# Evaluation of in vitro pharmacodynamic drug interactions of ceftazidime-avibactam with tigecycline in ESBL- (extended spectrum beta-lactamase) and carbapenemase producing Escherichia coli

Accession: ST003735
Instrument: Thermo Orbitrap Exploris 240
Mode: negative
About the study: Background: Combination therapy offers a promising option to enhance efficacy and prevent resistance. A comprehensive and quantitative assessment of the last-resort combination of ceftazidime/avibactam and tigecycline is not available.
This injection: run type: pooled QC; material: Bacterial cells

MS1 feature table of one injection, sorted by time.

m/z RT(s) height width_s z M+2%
170.8356 463 5.1e5 3 - -
170.8383 463 1.8e5 5 - -
60.0173 464 2.2e6 2 - -
133.0521 465 1.0e5 4 - -
136.8634 465 9.0e5 4 - -
131.8902 465 1.7e5 17 - -
128.8923 466 1.2e6 3 - -
278.9751 467 1.0e5 7 - -
117.0195 467 1.1e6 3 - -
330.9191 467 6.3e5 6 1 45
258.9211 467 3.4e5 14 - -
198.9545 468 6.3e5 14 - -
154.9476 468 9.0e4 16 - -
254.9388 468 8.8e4 16 - -
128.0355 469 1.5e6 8 1 -
133.0522 469 2.2e5 9 - -
73.0296 470 4.4e5 3 1 -
70.9461 470 1.7e5 8 - -
72.9432 470 1.3e5 9 - -
140.9760 470 8.9e4 11 - -
145.0508 471 3.5e5 8 1 -
131.0351 471 3.2e5 9 1 -
159.0665 471 1.3e5 11 - -
187.0977 472 2.8e5 9 1 -
173.0820 472 2.6e5 9 1 -
116.0355 472 2.3e5 11 1 11
102.0198 472 9.8e4 11 - -
99.0089 472 9.3e4 11 - -
73.0296 472 4.5e5 4 1 -
171.8343 472 2.4e5 3 - -
162.9826 472 1.6e5 14 - -
68.9958 472 1.0e5 14 - -
112.9857 473 9.1e5 14 1 -
83.0251 473 1.0e6 9 - -
75.0088 473 6.4e5 8 - -
88.0041 473 1.6e5 14 - -
98.0248 473 1.2e5 19 - -
136.8633 474 5.4e5 4 - -
112.9994 474 1.4e5 13 - -
170.8357 474 1.1e5 3 - -
252.9417 475 2.3e5 16 - -
75.0088 475 6.1e5 11 - -
197.9581 475 1.9e5 14 - -
257.9249 475 9.0e4 15 - -
164.8397 476 1.6e6 8 - -
155.9113 476 1.2e6 2 - -
276.9317 476 2.9e5 14 - -
329.9228 476 1.6e5 6 - -
135.0760 476 1.0e5 16 - -
129.0559 477 1.7e5 78 - -
311.9122 477 1.1e5 8 - -
130.8894 477 1.2e6 11 - -
128.8923 477 1.1e6 4 - -
208.9347 477 1.1e6 6 - -
312.9085 477 3.9e5 7 1 42
286.9120 477 2.2e5 6 - -
169.8338 477 2.0e5 3 1 -
288.9091 477 1.2e5 6 - -
336.8987 477 9.2e4 8 1 -
216.9252 477 8.7e4 7 - -
155.9113 478 2.2e6 3 1 -
210.9317 478 5.1e5 5 - -
276.9780 478 2.7e5 6 - -
250.9816 478 1.7e5 6 - -
300.9681 478 1.2e5 6 - -
209.9343 478 1.0e5 6 - -
61.0182 478 1.3e6 5 - -
166.8351 478 9.4e5 6 - -
108.9021 478 6.6e5 3 - -
136.8918 478 5.6e5 6 - -
159.9056 478 5.5e5 4 1 10
166.8368 478 5.4e5 6 - -
194.9060 478 3.0e5 4 - -
167.8346 478 2.9e5 6 - -
187.0726 478 1.8e5 4 - -
192.9587 478 1.4e5 9 - -
178.8233 478 1.2e5 6 - -
179.9557 478 1.0e5 5 - -
134.8948 479 1.6e6 6 - -
176.8262 479 1.3e6 5 - -
174.8272 479 1.2e6 6 - -
136.8634 479 9.7e5 6 - -
110.8991 479 4.9e5 7 - -
175.8284 479 2.8e5 5 - -
186.9248 479 2.6e5 3 - -
135.8949 479 1.7e5 7 - -
119.9471 479 1.3e5 4 - -
171.8309 479 1.0e5 4 - -
180.8597 479 9.5e4 5 - -
206.9745 479 9.2e4 3 - -
300.7487 479 8.7e4 2 - -
119.0351 479 8.4e4 86 - -
89.0245 480 1.7e6 16 - -
201.8021 480 8.1e5 4 - -
153.8688 480 6.5e5 4 - -
123.9022 480 5.8e5 7 - -
155.8658 480 4.6e5 4 - -
221.8425 480 2.7e5 3 - -
87.0088 480 2.7e5 54 - -
176.9811 480 1.6e5 11 - -
154.8689 480 1.2e5 3 - -
316.7229 480 8.5e4 3 - -
118.9696 480 8.4e4 10 - -
259.8162 480 1.2e6 2 - -
223.7984 480 8.1e5 3 - -
108.9021 480 7.4e5 3 - -
221.8006 480 6.0e5 3 - -
170.0920 480 4.8e5 16 - -
167.8369 480 4.3e5 4 - -
193.8157 480 4.0e5 4 - -
225.7959 480 3.5e5 3 - -
169.8339 480 3.5e5 2 - -
219.8455 480 3.2e5 4 - -
189.8615 480 2.5e5 3 - -
256.8220 480 2.2e5 2 - -
258.8189 480 1.8e5 2 - -
332.6968 480 1.5e5 2 - -
101.0245 480 1.5e5 56 - -
261.8133 480 1.5e5 2 - -
191.8588 480 1.4e5 2 - -
301.8632 480 1.3e5 2 - -
146.9661 480 1.2e5 3 - -
334.6943 480 1.1e5 3 - -
227.7938 480 9.5e4 3 - -
112.8962 480 9.4e4 4 - -
369.8899 480 9.2e4 2 - -
218.9222 480 8.8e4 9 - -
156.8660 480 8.6e4 2 - -
125.9005 481 2.3e5 6 - -
125.8991 481 1.6e5 6 - -
102.0561 481 1.4e5 7 - -
203.0232 481 1.3e5 50 - -
171.1028 481 1.1e5 54 - -
127.8975 481 1.0e5 5 - -
105.9895 481 9.2e4 5 - -
158.9891 482 1.3e6 2 - -
83.0251 482 9.9e5 9 1 -
116.9726 482 2.3e5 9 - -
134.0474 482 8.4e4 55 - -
304.8562 482 8.6e4 5 - -
402.8336 483 1.2e5 4 - -
500.8102 483 9.0e4 5 - -
502.8076 483 8.6e4 4 - -
118.9309 483 1.9e5 8 - -
314.8850 483 1.4e5 6 - -
622.8311 484 3.1e5 8 - -
156.9856 484 2.4e5 8 - -
404.8309 484 9.9e4 5 - -
328.9007 485 9.2e5 6 1 56
624.8286 485 2.9e5 6 1 25
650.8722 485 1.2e5 4 - -
608.8157 485 1.0e5 6 - -
510.9344 485 1.0e5 8 - -
430.8732 485 9.3e4 6 - -
512.8364 485 9.3e4 6 - -
426.8779 485 9.0e5 7 1 62
524.8546 485 5.3e5 7 1 71
336.9713 485 5.1e5 10 - -
744.8526 485 5.1e5 5 1 47
632.8600 485 4.6e5 6 1 49
730.8368 485 2.0e5 4 1 50
230.9235 485 1.9e5 6 - -
412.8623 485 1.7e5 7 - -
720.8076 485 1.5e5 6 1 102
324.9138 485 1.0e5 7 - -
748.8493 485 9.8e4 4 - -
241.2175 485 8.4e4 52 - -
338.9296 486 1.6e6 6 1 21
646.8756 486 1.6e6 5 1 42
436.9067 486 1.4e6 6 1 28
61.9884 486 9.5e5 2 - -
534.8834 486 7.6e5 6 1 33
434.9484 486 5.6e5 9 1 26
240.9523 486 4.5e5 6 1 23
532.9251 486 2.9e5 8 1 25
454.9180 486 2.2e5 6 - -
159.9654 486 2.0e5 13 - -
356.9415 486 1.6e5 6 - -
396.9800 486 1.5e5 9 1 35
842.8289 486 1.5e5 5 1 79
552.8947 486 1.4e5 5 - -
630.9017 486 1.3e5 8 1 47
408.9120 486 1.0e5 6 - -
414.8600 486 9.8e4 6 - -
322.9555 486 8.4e4 12 - -
238.9941 487 2.5e5 13 - -
128.9597 487 1.6e5 8 - -
510.8388 487 1.0e5 8 - -
528.8498 487 9.0e4 6 - -
61.0181 487 2.0e6 4 - -
283.2643 487 1.9e5 55 - -
494.9569 487 1.4e5 8 - -
422.8911 487 1.2e5 6 - -
453.8969 487 9.8e4 8 - -
61.9884 488 9.4e5 5 - -
156.9653 488 1.9e5 5 - -
420.9329 488 1.1e5 10 - -
299.0026 489 1.7e5 14 - -
314.9803 489 1.1e5 15 - -
147.9467 489 9.3e4 10 - -
89.0245 490 1.1e6 3 - -
123.9022 490 3.7e5 3 - -
61.0183 491 1.9e6 3 - -
221.0308 491 3.0e5 5 1 8
234.9759 491 2.9e5 49 - -
585.3433 491 2.4e5 14 - -
242.9666 491 1.8e5 46 1 71
179.0383 491 1.3e5 21 - -
236.9714 492 1.1e5 49 - -
352.2135 492 1.1e5 9 - -
106.0412 492 1.3e5 6 - -
127.0014 493 3.8e5 14 - -
61.0181 494 2.0e6 8 - -
89.0245 494 1.2e6 4 - -
125.8992 494 1.9e5 9 - -
240.9697 495 3.1e5 48 - -
121.0296 495 1.1e5 54 - -
232.9755 495 9.4e4 51 - -
136.8633 495 3.3e5 5 - -
73.0296 495 2.8e5 8 - -
89.0245 496 1.2e6 2 - -
125.9004 496 3.0e5 9 - -
127.0014 497 3.9e5 4 - -
85.9997 498 9.4e4 35 - -
89.0245 498 1.1e6 8 - -
105.9895 498 9.3e4 35 - -
61.9884 499 1.9e6 9 - -
155.8743 500 1.3e5 26 - -
61.9884 501 2.0e6 4 - -
61.0182 501 1.9e6 3 - -
201.0257 501 9.8e5 50 - -
146.9661 501 5.3e5 3 - -
136.8633 502 5.2e5 7 - -
132.8680 503 2.0e6 11 - -
162.9401 503 4.0e5 15 - -
73.0296 503 2.7e5 7 1 -
235.9738 503 1.3e5 48 - -
61.9884 504 2.2e6 6 - -
61.0182 504 1.8e6 4 - -
221.8007 504 8.6e5 23 - -
180.9237 504 5.8e5 21 1 -
223.7984 505 1.1e6 23 - -
112.9857 505 3.5e5 4 - -
89.0245 505 1.1e6 3 - -
123.9023 505 6.9e5 5 - -
227.7937 505 1.4e5 23 - -
134.8652 507 1.2e6 21 - -
225.7960 507 5.4e5 23 - -
182.9217 507 2.3e5 21 - -
61.0181 507 1.9e6 6 - -
136.8633 507 5.6e5 6 - -
65.0146 508 1.4e5 41 - -
89.0245 509 9.9e5 4 - -
217.0032 509 7.1e5 49 - -
73.0295 509 2.6e5 2 - -
146.9661 510 1.3e6 9 - -
89.0245 511 9.7e5 5 - -
255.2331 511 5.5e5 56 - -
202.0264 511 1.0e5 50 - -
146.9661 512 1.3e6 4 - -
127.0014 512 3.2e5 9 - -
179.0383 512 9.9e4 9 - -
112.9857 513 3.9e5 10 1 -
73.0296 513 2.9e5 5 - -
168.8364 514 5.0e5 3 - -
123.9023 515 7.6e5 5 1 -
170.8334 516 1.3e6 4 1 -
136.8633 516 6.0e5 8 - -
73.0296 517 2.8e5 7 - -
212.8349 517 1.1e5 31 - -
61.0182 517 2.0e6 5 - -
123.9022 517 8.9e5 6 1 24
168.8364 517 8.8e5 3 - -
127.8975 517 1.3e5 37 - -
214.8330 517 9.8e4 31 - -
170.8334 520 1.9e6 4 - -
146.9661 520 1.1e6 3 - -
136.8633 520 7.1e5 4 - -
134.8653 521 1.9e6 9 - -
125.9004 521 3.5e5 28 - -
134.8948 521 3.2e5 3 - -
138.8603 521 1.5e5 28 - -
179.0383 521 9.8e4 7 - -
155.0019 522 3.0e5 37 - -
127.0014 522 2.9e5 6 - -
168.8364 523 1.5e6 6 - -
174.8291 524 4.6e5 9 - -
134.8948 524 3.8e5 3 - -
174.8273 524 2.0e5 9 1 77
136.8918 524 1.5e5 6 - -
116.9287 524 1.2e5 11 - -
169.8339 524 1.2e5 5 1 99
195.8554 524 1.1e5 9 - -
167.8369 524 1.1e5 7 - -
61.0181 524 1.7e6 4 - -
197.8524 524 1.3e5 8 - -
179.0382 524 1.1e5 2 - -
194.9060 524 9.1e4 11 - -
208.9348 525 1.1e5 16 - -
236.9530 525 8.4e4 14 - -
180.9238 525 3.7e5 2 - -
119.9471 525 1.8e5 21 - -
182.9217 525 1.2e5 2 - -
256.2364 525 9.7e4 53 - -
83.0252 526 6.0e5 6 - -
221.0308 527 1.4e6 2 - -
159.0777 527 5.4e5 4 - -
85.0296 527 2.0e5 2 - -
244.0551 527 1.3e5 2 - -
265.0750 527 1.2e6 4 1 -
241.0807 527 3.7e5 3 - -
388.9852 527 1.7e5 2 - -
352.2131 527 1.2e5 2 - -
299.0065 527 1.2e5 2 - -
306.9817 527 8.5e4 2 - -
403.0005 528 8.0e5 4 - -
567.0058 528 7.4e5 6 - -
320.9971 528 5.5e5 2 - -
179.0383 528 4.7e5 4 - -
390.0011 528 3.6e5 6 - -
472.0040 528 2.4e5 2 - -
116.9726 529 2.2e6 8 - -
282.9756 529 3.9e5 9 - -
118.9696 529 7.9e5 10 - -
621.0242 529 3.3e5 12 - -
155.0326 529 1.7e5 3 - -
141.0403 530 1.8e6 14 - -
444.9850 530 1.5e6 9 - -
387.0093 530 1.3e6 4 - -
358.9953 530 8.1e5 11 - -
440.9982 530 8.1e5 11 - -
554.0399 530 6.1e5 11 - -
446.9821 530 5.1e5 10 - -
690.9931 530 4.2e5 12 - -
447.0351 530 3.8e5 12 - -
687.0063 530 3.7e5 11 - -
198.9756 530 3.2e5 7 - -
141.0616 530 2.3e5 14 - -
594.9744 530 2.0e5 3 - -
783.0249 530 1.6e6 7 1 -
756.0392 530 1.4e6 9 - -
526.9880 530 1.2e6 7 1 40
280.9786 530 9.7e5 12 - -
364.9794 530 7.1e5 7 - -
790.0333 530 6.5e5 10 - -
608.9906 530 6.3e5 7 - -
523.0009 530 5.9e5 16 - -
749.0316 530 5.9e5 7 - -
112.9857 530 5.1e5 14 - -
76.2564 530 4.1e5 6 - -
365.0319 530 3.6e5 4 - -
117.2584 530 3.0e5 9 - -
293.0121 530 2.3e5 4 - -
137.7591 530 1.9e5 2 - -
70.4494 530 1.9e5 6 - -
362.9822 531 1.9e6 8 - -
831.5362 531 6.9e5 6 - -
865.0278 531 6.3e5 12 - -
276.9918 531 5.0e5 12 - -
872.5377 531 5.0e5 11 - -
70.3380 532 1.4e6 11 - -
79.4495 532 7.2e5 9 - -
283.0286 532 3.8e5 9 - -
850.0225 532 3.7e5 11 - -
731.0117 532 3.1e5 21 - -
292.0109 532 9.9e5 16 - -
96.7576 532 5.1e5 10 - -
605.0038 532 3.6e5 14 - -
757.0424 532 2.4e5 9 - -
831.0345 533 9.3e5 8 - -
756.5408 533 7.3e5 9 - -
387.0397 534 1.3e6 9 - -
879.5456 534 1.2e6 7 - -
620.0226 534 1.1e6 12 - -
872.0360 534 9.4e5 9 - -
469.0500 534 9.1e5 6 - -
839.0450 534 7.5e5 6 - -
141.0102 534 4.3e5 3 - -
129.0056 534 2.5e5 8 - -
305.0014 534 2.4e5 6 - -
305.0945 534 5.8e5 12 - -
387.1284 534 4.9e5 12 - -
790.5347 534 3.7e5 2 - -
469.1660 534 3.3e5 8 - -
210.0078 534 2.8e5 9 - -
117.2575 534 2.2e5 7 - -
551.2074 534 1.8e5 7 - -
141.0112 535 9.0e5 9 - -
225.0242 535 8.1e5 13 - -
305.0381 535 5.2e5 13 - -
386.9988 535 2.9e5 7 - -
223.0655 535 2.3e5 14 - -
305.0139 535 1.2e6 6 - -
797.5426 535 1.0e6 9 - -
485.0033 535 7.5e5 19 - -
140.9943 536 1.7e6 13 - -
386.9247 536 5.2e5 6 - -
305.0980 536 5.1e5 11 - -
304.9525 536 5.1e5 7 - -
76.2564 536 4.3e5 3 - -
